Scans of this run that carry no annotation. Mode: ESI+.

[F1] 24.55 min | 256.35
<peaks>
73.36 ... 1
74.12 ... 2
82.96 ... 1
84.95 ... 4
87.98 ... 21
93.16 ... 1
96.84 ... 1
101.33 ... 2
102.04 ... 21
115.87 ... 9
121.85 ... 1
124.03 ... 3
130.07 ... 1
144.04 ... 3
158.29 ... 4
182.66 ... 1
186.01 ... 5
189.54 ... 2
210.96 ... 1
218.75 ... 3
239.35 ... 1
242.51 ... 2
256.21 ... 100
</peaks>

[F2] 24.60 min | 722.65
<peaks>
311.93 ... 2
321.18 ... 1
356.04 ... 1
386.93 ... 10
397.24 ... 77
398.28 ... 12
404.85 ... 1
408.40 ... 3
421.06 ... 3
423.04 ... 3
424.42 ... 11
425.32 ... 2
426.04 ... 1
432.21 ... 2
433.31 ... 14
434.05 ... 7
435.24 ... 4
436.88 ... 27
437.66 ... 18
441.96 ... 5
460.34 ... 1
662.52 ... 4
704.83 ... 7
721.01 ... 28
722.53 ... 100
</peaks>

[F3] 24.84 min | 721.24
<peaks>
380.46 ... 1
385.18 ... 2
387.75 ... 1
397.10 ... 28
401.96 ... 3
407.59 ... 1
408.20 ... 3
411.84 ... 1
412.98 ... 3
414.38 ... 2
416.04 ... 2
417.05 ... 1
423.15 ... 2
424.62 ... 5
427.00 ... 1
427.84 ... 2
428.70 ... 1
432.11 ... 2
434.03 ... 2
435.36 ... 5
436.26 ... 5
437.51 ... 11
533.45 ... 2
575.76 ... 1
633.16 ... 1
721.51 ... 100
</peaks>

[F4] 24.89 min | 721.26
<peaks>
385.81 ... 1
387.79 ... 3
397.14 ... 38
402.83 ... 1
404.33 ... 2
407.91 ... 2
414.62 ... 2
415.86 ... 1
416.71 ... 2
419.72 ... 1
422.75 ... 1
424.76 ... 3
426.26 ... 2
428.20 ... 1
429.11 ... 1
430.42 ... 4
431.26 ... 3
432.08 ... 1
433.43 ... 6
434.82 ... 3
436.31 ... 2
437.33 ... 17
721.43 ... 100
</peaks>

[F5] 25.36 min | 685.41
<peaks>
684.68 ... 1
685.41 ... 100
</peaks>

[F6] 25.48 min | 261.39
<peaks>
79.11 ... 34
104.98 ... 45
124.17 ... 18
126.15 ... 18
133.03 ... 55
135.39 ... 17
160.96 ... 41
163.22 ... 16
173.10 ... 44
174.54 ... 22
176.27 ... 54
184.05 ... 27
191.09 ... 16
201.21 ... 16
203.91 ... 32
205.04 ... 27
217.10 ... 15
218.19 ... 26
220.94 ... 25
225.12 ... 15
228.95 ... 27
229.80 ... 16
233.03 ... 56
243.08 ... 100
244.10 ... 29
250.61 ... 26
251.99 ... 51
261.16 ... 77
</peaks>
